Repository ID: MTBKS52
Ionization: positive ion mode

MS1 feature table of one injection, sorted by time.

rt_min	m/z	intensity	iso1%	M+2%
0.34	171.979	4.1e0	-	-
0.35	195.904	3.0e0	-	-
0.35	114.087	2.0e0	-	-
0.36	144.012	3.7e0	-	-
0.37	128.955	2.5e1	-	-
0.37	140.987	1.2e1	-	-
0.38	241.872	8.1e0	-	-
0.39	113.965	2.3e1	-	-
0.40	146.932	5.1e0	-	-
0.41	130.970	6.9e1	-	-
0.41	203.037	6.1e0	-	-
0.41	128.971	2.3e1	-	-
0.42	142.964	1.9e1	-	-
0.43	111.029	2.1e1	-	-
0.43	117.938	1.6e1	-	-
0.44	139.961	1.6e1	-	-
0.44	185.004	1.6e1	-	-
0.45	139.987	8.1e0	-	-
0.47	143.970	2.6e1	-	-
0.47	241.906	7.4e0	-	-
0.48	184.979	1.7e1	-	-
0.48	112.962	7.1e0	-	-
0.51	147.044	8.1e0	-	-
0.52	128.969	1.7e1	-	-
0.53	118.955	8.1e0	-	-
0.54	107.962	6.1e0	-	-
0.55	145.951	1.9e1	-	-
0.56	111.028	2.2e1	-	-
0.56	114.084	4.1e0	-	-
0.57	186.960	4.0e1	-	-
0.57	128.942	1.1e1	-	-
0.57	151.950	9.1e0	-	-
0.57	139.015	6.1e0	-	-
0.60	130.013	9.1e0	-	-
0.61	130.970	6.8e1	-	-
0.62	151.953	1.2e1	-	-
0.62	154.953	5.6e0	-	-
0.62	100.932	5.1e0	-	-
0.63	140.954	6.1e0	-	-
0.63	221.037	2.0e0	-	-
